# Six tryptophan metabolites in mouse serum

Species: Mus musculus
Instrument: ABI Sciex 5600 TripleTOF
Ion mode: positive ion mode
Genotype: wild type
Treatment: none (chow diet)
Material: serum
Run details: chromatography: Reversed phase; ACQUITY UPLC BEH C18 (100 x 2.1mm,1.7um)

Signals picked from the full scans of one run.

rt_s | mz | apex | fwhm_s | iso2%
1052 | 897.5559 | 4.2e2 | 31 | -
1052 | 855.0260 | 3.8e2 | 26 | -
1052 | 407.7498 | 3.2e2 | 26 | -
1054 | 553.2533 | 1.1e3 | 10 | -
1054 | 788.6133 | 6.4e2 | 10 | -
1054 | 84.9940 | 3.0e2 | 67 | -
1054 | 408.7425 | 2.9e2 | 16 | -
1057 | 408.2436 | 3.1e2 | 18 | -
1059 | 752.5434 | 3.3e2 | 18 | -
1059 | 143.9583 | 2.4e2 | 31 | -
1062 | 802.5301 | 6.8e2 | 41 | -
1062 | 803.5454 | 5.6e2 | 34 | -
1062 | 413.2641 | 4.5e2 | 60 | -
1062 | 799.5415 | 4.4e2 | 21 | -
1062 | 888.5622 | 3.6e2 | 21 | -
1065 | 349.2100 | 6.8e2 | 10 | -
1065 | 765.5543 | 5.4e2 | 21 | -
1065 | 777.5661 | 3.7e2 | 23 | -
1065 | 441.2095 | 2.3e2 | 26 | -
1067 | 906.5677 | 6.8e2 | 54 | -
1070 | 846.5386 | 1.1e3 | 65 | -
1070 | 679.4136 | 8.6e2 | 10 | -
1070 | 476.3117 | 3.4e2 | 39 | -
1072 | 780.0717 | 5.0e2 | 31 | -
1072 | 69.9928 | 2.4e2 | 41 | -
1075 | 705.4769 | 1.1e3 | 10 | -
1075 | 431.7455 | 7.4e2 | 36 | -
1075 | 432.7507 | 6.9e2 | 18 | -
1075 | 775.5460 | 6.1e2 | 52 | -
1075 | 859.5998 | 4.6e2 | 28 | -
1075 | 780.6392 | 3.5e2 | 21 | -
1075 | 721.5541 | 3.4e2 | 34 | -
1077 | 407.7464 | 6.0e2 | 16 | -
1077 | 730.4647 | 5.3e2 | 13 | -
1077 | 776.5752 | 3.7e2 | 13 | -
1080 | 445.3653 | 7.4e2 | 73 | -
1080 | 309.1291 | 6.1e2 | 155 | -
1080 | 846.5978 | 4.8e2 | 26 | -
1080 | 901.7005 | 4.2e2 | 13 | -
1080 | 886.5050 | 3.9e2 | 21 | -
1080 | 228.1950 | 3.6e2 | 49 | -
1083 | 839.6288 | 8.5e2 | 57 | -
1083 | 849.6527 | 6.5e2 | 18 | -
1083 | 860.6057 | 5.2e2 | 70 | -
1083 | 835.5384 | 3.8e2 | 26 | -
1083 | 617.5127 | 2.9e2 | 23 | -
1085 | 824.5730 | 1.3e3 | 28 | -
1085 | 848.5677 | 6.3e2 | 44 | -
1085 | 524.3633 | 5.1e2 | 18 | -
1085 | 838.1539 | 4.2e2 | 67 | -
1088 | 552.3993 | 1.2e3 | 23 | -
1088 | 824.5570 | 1.2e3 | 34 | -
1088 | 765.5387 | 1.1e3 | 21 | -
1088 | 718.5678 | 1.0e3 | 16 | -
1088 | 185.1526 | 1.0e3 | 10 | -
1088 | 774.5525 | 9.8e2 | 26 | -
1088 | 179.1425 | 9.5e2 | 10 | -
1088 | 803.5305 | 8.9e2 | 13 | -
1088 | 608.4596 | 8.5e2 | 23 | -
1088 | 183.1364 | 7.8e2 | 13 | -
1088 | 193.1579 | 7.3e2 | 13 | -
1088 | 870.5924 | 7.1e2 | 31 | -
1088 | 876.5467 | 7.0e2 | 28 | -
1088 | 776.5487 | 6.4e2 | 10 | -
1088 | 870.5378 | 6.2e2 | 54 | -
1088 | 751.5393 | 5.7e2 | 16 | -
1088 | 839.5332 | 5.4e2 | 18 | -
1088 | 818.0557 | 5.4e2 | 34 | -
1088 | 831.0526 | 5.2e2 | 28 | -
1088 | 812.0317 | 4.7e2 | 21 | -
1088 | 791.6256 | 4.1e2 | 47 | -
1088 | 399.2549 | 3.7e2 | 49 | -
1090 | 743.5368 | 1.3e3 | 26 | -
1090 | 824.6464 | 1.2e3 | 21 | -
1090 | 764.5202 | 1.1e3 | 21 | -
1090 | 802.5880 | 8.1e2 | 23 | -
1090 | 782.0682 | 7.3e2 | 21 | -
1090 | 802.6240 | 7.2e2 | 41 | -
1090 | 335.1652 | 6.9e2 | 10 | -
1090 | 319.1917 | 6.9e2 | 13 | -
1090 | 832.6492 | 5.9e2 | 18 | -
1090 | 639.4908 | 5.6e2 | 18 | -
1090 | 785.5182 | 5.0e2 | 21 | -
1090 | 507.3652 | 4.7e2 | 21 | -
1090 | 849.5456 | 4.5e2 | 18 | -
1090 | 342.1613 | 4.4e2 | 10 | -
1090 | 250.1763 | 4.1e2 | 96 | -
1093 | 762.5722 | 1.0e3 | 21 | -
1093 | 844.5269 | 9.3e2 | 26 | -
1093 | 847.5481 | 9.1e2 | 44 | -
1093 | 848.6548 | 6.6e2 | 28 | -
1093 | 801.5255 | 5.8e2 | 28 | -
1093 | 352.1673 | 5.4e2 | 16 | -
1093 | 793.0486 | 5.3e2 | 26 | -
1093 | 766.6472 | 4.8e2 | 57 | -
1093 | 855.0219 | 4.7e2 | 23 | -
1093 | 651.4419 | 4.0e2 | 28 | -
1093 | 804.9854 | 2.9e2 | 28 | -
1096 | 788.5357 | 1.1e3 | 23 | -
1096 | 824.5382 | 9.0e2 | 41 | -
1096 | 805.0414 | 7.8e2 | 26 | -
1096 | 852.5497 | 7.3e2 | 39 | -
1096 | 184.0709 | 5.8e2 | 26 | -
1096 | 545.3996 | 5.7e2 | 18 | -
1096 | 866.5778 | 5.2e2 | 41 | -
1098 | 918.0851 | 9.5e2 | 34 | -
1098 | 391.2762 | 6.1e2 | 18 | -
1098 | 339.2877 | 5.4e2 | 13 | -
1098 | 98.9604 | 4.2e2 | 28 | -
1101 | 501.3722 | 9.9e2 | 28 | -
1101 | 776.5610 | 7.4e2 | 21 | -
1101 | 824.5250 | 5.5e2 | 26 | -
1103 | 709.5155 | 9.8e2 | 49 | -
1103 | 793.5397 | 9.1e2 | 13 | -
1103 | 420.7543 | 7.1e2 | 57 | -
1103 | 452.3923 | 5.2e2 | 21 | -
1106 | 823.5422 | 1.1e3 | 70 | -
1106 | 678.4616 | 8.9e2 | 18 | -
1106 | 775.5520 | 7.6e2 | 23 | -
1106 | 413.3211 | 6.3e2 | 26 | -
1106 | 837.5360 | 6.2e2 | 28 | -
1106 | 929.4726 | 5.7e2 | 31 | -
1106 | 793.7157 | 5.5e2 | 26 | -
1106 | 865.5969 | 4.6e2 | 34 | -
1106 | 108.0800 | 3.6e2 | 109 | -
1106 | 84.9938 | 3.0e2 | 31 | -
1109 | 798.5600 | 8.3e2 | 23 | -
1109 | 756.1457 | 7.2e2 | 41 | -
1109 | 642.4187 | 4.9e2 | 16 | -
1109 | 682.5908 | 4.6e2 | 13 | -
1109 | 835.0343 | 4.3e2 | 18 | -
1109 | 430.2476 | 3.8e2 | 21 | -
1111 | 799.5486 | 1.2e3 | 21 | -
1111 | 122.0954 | 8.4e2 | 93 | -
1111 | 824.5880 | 7.8e2 | 28 | -
1111 | 826.0334 | 7.2e2 | 18 | -
1111 | 827.5902 | 4.5e2 | 23 | -
1111 | 124.0860 | 4.0e2 | 36 | -
1114 | 574.3802 | 1.3e3 | 10 | -
1114 | 838.5588 | 1.1e3 | 21 | -
1114 | 817.8334 | 7.0e2 | 28 | -
1114 | 502.3770 | 5.8e2 | 23 | -
1114 | 906.4865 | 5.3e2 | 18 | -
1116 | 432.7471 | 1.3e3 | 57 | -
1116 | 840.5851 | 6.6e2 | 26 | -
1116 | 908.4875 | 5.8e2 | 57 | -
1119 | 742.5458 | 1.2e3 | 23 | -
1119 | 750.5496 | 8.9e2 | 13 | -
1119 | 743.5796 | 8.7e2 | 13 | -
1119 | 819.0600 | 8.5e2 | 21 | -
1119 | 816.6348 | 8.5e2 | 67 | -
1119 | 834.5239 | 6.8e2 | 39 | -
1119 | 789.5500 | 6.0e2 | 44 | -
1119 | 844.5403 | 4.3e2 | 21 | -
1122 | 741.5225 | 1.1e3 | 67 | -
1122 | 824.0412 | 8.7e2 | 60 | -
1122 | 825.5788 | 7.1e2 | 16 | -
1122 | 804.6008 | 7.0e2 | 21 | -
1122 | 870.5382 | 6.8e2 | 39 | -
1122 | 860.4906 | 6.2e2 | 28 | -
1122 | 823.0338 | 6.1e2 | 26 | -
1122 | 839.5203 | 5.9e2 | 26 | -
1122 | 601.5105 | 4.4e2 | 23 | -
1122 | 126.9594 | 4.3e2 | 23 | -
1122 | 339.1677 | 3.8e2 | 18 | -
1124 | 748.5227 | 9.1e2 | 34 | -
1124 | 319.1605 | 7.9e2 | 140 | -
1124 | 896.5502 | 7.8e2 | 18 | -
1124 | 387.1629 | 6.0e2 | 36 | -
1124 | 433.7530 | 5.9e2 | 31 | -
1124 | 823.5246 | 5.9e2 | 26 | -
1124 | 213.1087 | 4.3e2 | 62 | -
1124 | 852.5803 | 4.2e2 | 23 | -
1127 | 408.7455 | 1.2e3 | 49 | -
1127 | 504.3424 | 1.1e3 | 34 | -
1127 | 805.0420 | 1.1e3 | 34 | -
1127 | 804.6123 | 1.0e3 | 21 | -
1127 | 803.5426 | 1.0e3 | 39 | -
1127 | 825.5399 | 1.0e3 | 44 | -
1127 | 745.5859 | 9.8e2 | 49 | -
1127 | 817.5676 | 9.4e2 | 26 | -
1127 | 816.5494 | 9.3e2 | 18 | -
1127 | 816.8209 | 9.2e2 | 47 | -
1127 | 643.2861 | 8.1e2 | 10 | -
1127 | 787.5314 | 7.5e2 | 21 | -
1127 | 813.5211 | 6.4e2 | 23 | -
1127 | 862.5666 | 6.3e2 | 21 | -
1127 | 443.3334 | 6.0e2 | 21 | -
1129 | 874.5702 | 1.3e3 | 23 | -
1129 | 838.6243 | 1.1e3 | 36 | -
1129 | 810.5242 | 1.0e3 | 44 | -
1129 | 880.4779 | 1.0e3 | 21 | -
1129 | 423.7656 | 9.7e2 | 41 | -
1129 | 385.1669 | 8.9e2 | 54 | -
1129 | 265.2532 | 8.8e2 | 16 | -
1129 | 743.5610 | 8.2e2 | 18 | -
1129 | 790.6294 | 7.8e2 | 21 | -
1129 | 848.6481 | 7.6e2 | 28 | -
1129 | 765.5258 | 5.8e2 | 10 | -
1129 | 754.5234 | 5.0e2 | 52 | -
